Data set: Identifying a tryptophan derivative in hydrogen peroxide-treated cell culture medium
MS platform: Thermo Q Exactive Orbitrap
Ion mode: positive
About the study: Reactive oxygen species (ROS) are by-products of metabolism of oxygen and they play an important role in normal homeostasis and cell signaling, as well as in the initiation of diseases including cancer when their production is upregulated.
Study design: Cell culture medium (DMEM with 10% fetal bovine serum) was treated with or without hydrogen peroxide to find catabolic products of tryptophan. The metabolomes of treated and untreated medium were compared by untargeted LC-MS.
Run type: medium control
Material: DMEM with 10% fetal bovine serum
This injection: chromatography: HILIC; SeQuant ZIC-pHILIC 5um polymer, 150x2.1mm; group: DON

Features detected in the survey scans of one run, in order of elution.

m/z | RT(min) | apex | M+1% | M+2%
155.0579 | 6.24 | 2.5e5 | - | -
112.0620 | 6.24 | 1.2e5 | - | -
90.0555 | 6.24 | 8.4e4 | - | -
176.0426 | 6.24 | 7.1e4 | - | -
135.0876 | 6.24 | 6.3e4 | - | -
158.1172 | 6.26 | 3.7e5 | 9 | -
164.0665 | 6.26 | 1.3e5 | - | -
198.0866 | 6.26 | 1.1e5 | - | -
276.1253 | 6.26 | 7.7e4 | - | -
134.1175 | 6.26 | 7.0e4 | - | -
241.2026 | 6.26 | 6.4e4 | - | -
154.1645 | 6.26 | 6.2e4 | - | -
310.1274 | 6.26 | 6.1e4 | - | -
246.1439 | 6.26 | 5.0e4 | - | -
280.1325 | 6.26 | 4.8e4 | - | -
290.1222 | 6.26 | 3.6e4 | - | -
172.1521 | 6.30 | 1.0e5 | - | -
351.1231 | 6.32 | 1.1e5 | - | -
337.1617 | 6.32 | 4.8e4 | - | -
219.0757 | 6.34 | 1.5e5 | - | -
178.0528 | 6.34 | 5.0e4 | - | -
103.0394 | 6.34 | 4.2e4 | - | -
111.0555 | 6.36 | 2.5e5 | - | -
114.0914 | 6.41 | 3.1e5 | - | -
182.1019 | 6.41 | 2.9e5 | - | -
126.0662 | 6.41 | 2.7e5 | 5 | -
128.9535 | 6.41 | 2.6e5 | - | -
360.1469 | 6.41 | 2.3e5 | 8 | -
250.1276 | 6.41 | 1.6e5 | 10 | -
137.0457 | 6.41 | 1.1e5 | - | -
366.0938 | 6.41 | 5.6e4 | 19 | -
370.1532 | 6.41 | 5.2e4 | - | -
96.0449 | 6.41 | 4.9e4 | - | -
146.0810 | 6.43 | 2.8e5 | - | -
74.0607 | 6.43 | 2.0e5 | - | -
165.0755 | 6.43 | 1.8e5 | - | -
218.1380 | 6.50 | 1.7e5 | - | -
166.0722 | 6.50 | 6.2e4 | - | -
100.0397 | 6.52 | 4.5e5 | 3 | -
255.1441 | 6.52 | 1.4e5 | - | -
